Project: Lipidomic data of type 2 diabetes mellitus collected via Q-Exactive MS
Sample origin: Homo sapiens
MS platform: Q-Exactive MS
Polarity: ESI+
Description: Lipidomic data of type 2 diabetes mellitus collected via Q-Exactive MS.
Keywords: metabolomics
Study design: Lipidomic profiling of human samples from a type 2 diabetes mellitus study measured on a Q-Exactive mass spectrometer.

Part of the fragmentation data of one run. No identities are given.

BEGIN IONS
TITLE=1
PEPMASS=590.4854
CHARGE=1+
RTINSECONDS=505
67.055 26
95.086 26
116.968 936
134.979 80
152.989 22
195.036 999
237.082 978
238.086 49
354.409 309
355.412 30
END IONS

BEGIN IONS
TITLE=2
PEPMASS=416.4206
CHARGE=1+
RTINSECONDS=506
57.071 57
59.050 25
69.071 30
92.020 99
95.086 38
97.102 28
98.086 25
119.085 104
201.002 30
214.204 28
268.300 999
269.302 44
311.305 478
416.422 32
END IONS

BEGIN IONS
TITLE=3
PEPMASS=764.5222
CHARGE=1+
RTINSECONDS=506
98.060 23
306.279 999
307.282 79
308.291 44
393.344 363
394.349 134
END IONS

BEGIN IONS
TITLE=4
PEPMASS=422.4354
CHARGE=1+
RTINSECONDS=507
56.050 25
57.071 17
69.070 15
70.066 199
71.050 8
71.086 19
73.029 6
83.086 8
84.081 21
85.065 6
86.060 8
89.060 14
92.021 19
97.101 6
112.075 26
114.091 75
128.107 25
284.330 8
336.361 15
364.391 17
404.424 30
422.432 999
END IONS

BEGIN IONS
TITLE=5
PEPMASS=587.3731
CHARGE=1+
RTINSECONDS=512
116.968 62
195.036 92
217.018 999
393.037 116
393.346 211
END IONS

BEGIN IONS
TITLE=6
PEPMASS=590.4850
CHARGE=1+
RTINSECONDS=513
116.968 865
134.978 90
152.988 43
195.036 932
237.082 999
238.086 32
354.409 302
355.412 35
END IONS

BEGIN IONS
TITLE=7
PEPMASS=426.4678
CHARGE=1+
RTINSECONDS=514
57.071 41
58.066 413
109.119 24
352.393 358
382.191 29
407.441 123
426.466 999
END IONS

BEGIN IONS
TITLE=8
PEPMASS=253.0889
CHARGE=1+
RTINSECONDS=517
59.061 999
81.070 27
92.018 20
92.023 36
95.086 20
108.927 511
116.968 530
126.937 85
132.963 172
150.955 70
168.984 342
193.003 27
195.036 422
211.030 31
END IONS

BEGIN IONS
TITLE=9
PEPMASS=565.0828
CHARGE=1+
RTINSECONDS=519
89.060 86
92.019 23
116.968 640
118.984 35
133.086 48
134.978 27
159.015 25
184.856 34
195.036 999
196.040 27
268.949 46
310.997 48
329.007 78
353.043 22
371.054 551
372.057 32
547.330 24
END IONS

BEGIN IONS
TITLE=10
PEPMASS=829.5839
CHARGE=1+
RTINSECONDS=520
116.910 56
138.982 52
142.860 57
172.931 63
184.073 223
219.174 999
437.735 59
602.334 61
END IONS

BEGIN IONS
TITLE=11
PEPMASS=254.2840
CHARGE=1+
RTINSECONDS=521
57.071 34
59.061 304
69.070 32
81.071 34
83.086 49
92.021 69
108.927 60
116.968 999
168.984 45
195.036 519
196.039 29
254.284 661
END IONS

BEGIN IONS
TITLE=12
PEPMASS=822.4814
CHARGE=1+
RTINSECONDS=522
68.932 9
86.097 21
92.018 13
92.023 29
184.073 116
217.016 9
306.185 8
312.031 9
341.287 10
432.511 10
589.860 9
671.633 10
734.726 10
822.480 999
END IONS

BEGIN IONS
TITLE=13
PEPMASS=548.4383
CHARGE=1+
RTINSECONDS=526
71.086 23
83.086 27
100.112 73
116.968 74
195.036 111
354.409 999
355.413 109
END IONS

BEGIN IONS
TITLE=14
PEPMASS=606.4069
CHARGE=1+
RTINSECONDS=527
95.086 23
116.968 650
134.978 25
195.036 999
196.039 24
217.018 141
218.022 31
413.265 29
END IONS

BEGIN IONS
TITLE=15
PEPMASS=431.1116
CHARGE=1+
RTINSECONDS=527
57.071 22
59.061 23
85.066 44
90.977 43
92.022 161
116.968 912
134.979 52
195.036 999
196.040 26
203.026 27
217.985 23
237.083 868
299.274 29
334.764 27
413.339 32
END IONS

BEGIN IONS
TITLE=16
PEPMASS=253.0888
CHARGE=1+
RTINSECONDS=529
59.061 999
92.022 48
108.927 205
116.968 421
126.937 35
132.963 64
134.978 24
150.956 29
168.984 140
193.003 25
195.036 475
END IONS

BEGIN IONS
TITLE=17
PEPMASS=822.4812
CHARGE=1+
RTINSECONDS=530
60.081 29
86.097 327
92.021 30
125.000 101
146.981 122
184.073 999
217.017 27
639.496 183
763.481 71
804.546 60
END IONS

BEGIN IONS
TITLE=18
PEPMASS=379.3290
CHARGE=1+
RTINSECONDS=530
83.022 999
110.060 212
296.331 86
319.297 195
320.300 25
348.326 141
379.329 600
END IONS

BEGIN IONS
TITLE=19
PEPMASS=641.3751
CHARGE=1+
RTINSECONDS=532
59.061 49
92.020 37
116.968 692
134.978 35
195.036 999
361.232 338
END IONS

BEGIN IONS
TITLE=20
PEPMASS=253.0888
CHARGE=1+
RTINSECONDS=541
59.061 999
108.927 424
116.968 489
126.937 58
132.963 107
150.955 41
168.984 265
193.002 46
195.036 449
211.030 41
END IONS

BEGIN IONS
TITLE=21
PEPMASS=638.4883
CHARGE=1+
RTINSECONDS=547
57.071 27
120.081 999
121.085 23
180.102 521
242.105 20
243.089 23
326.163 50
326.341 36
414.337 76
592.423 112
593.426 105
594.426 50
638.483 26
END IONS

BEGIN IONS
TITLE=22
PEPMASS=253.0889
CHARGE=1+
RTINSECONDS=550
59.061 999
108.927 450
116.968 497
126.937 70
132.963 128
150.955 21
168.984 293
193.003 46
195.036 410
211.031 44
END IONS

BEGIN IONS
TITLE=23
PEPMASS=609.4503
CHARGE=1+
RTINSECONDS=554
57.071 92
89.060 74
95.086 27
159.032 38
242.105 116
243.089 143
252.090 33
326.163 323
592.423 999
593.426 146
END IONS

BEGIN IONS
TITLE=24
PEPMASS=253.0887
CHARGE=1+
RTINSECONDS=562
59.061 999
92.021 45
108.927 407
116.968 448
126.937 64
132.963 123
150.956 54
168.984 232
193.002 36
195.036 458
211.031 21
END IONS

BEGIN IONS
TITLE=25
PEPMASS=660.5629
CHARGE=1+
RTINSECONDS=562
116.968 95
195.037 132
237.083 127
424.487 999
425.490 125
END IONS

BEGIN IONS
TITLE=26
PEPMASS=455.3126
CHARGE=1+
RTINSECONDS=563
59.061 48
71.086 41
73.029 32
76.892 32
82.090 40
92.023 63
101.001 35
175.100 34
212.208 35
301.141 59
380.968 41
413.155 36
413.266 999
414.270 576
455.310 806
END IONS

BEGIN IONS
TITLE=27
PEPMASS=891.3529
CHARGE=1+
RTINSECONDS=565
66.048 31
73.029 55
92.022 164
117.965 36
176.204 35
191.047 33
319.792 42
415.147 74
568.654 39
632.880 46
734.904 45
779.497 37
868.769 40
891.356 999
END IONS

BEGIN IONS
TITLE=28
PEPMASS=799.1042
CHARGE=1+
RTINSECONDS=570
86.097 47
92.020 24
184.073 199
217.018 999
218.022 32
411.047 240
END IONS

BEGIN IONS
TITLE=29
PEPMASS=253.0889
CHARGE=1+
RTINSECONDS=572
59.061 999
108.927 420
116.968 525
126.937 73
132.963 135
150.956 37
168.984 249
193.003 23
195.036 432
211.031 38
END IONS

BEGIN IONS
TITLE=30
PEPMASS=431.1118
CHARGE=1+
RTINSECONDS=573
69.071 30
71.086 32
83.086 29
85.065 60
92.021 109
116.968 855
127.092 22
134.978 44
165.091 106
167.070 37
195.036 898
226.951 24
237.083 999
238.089 28
319.728 26
END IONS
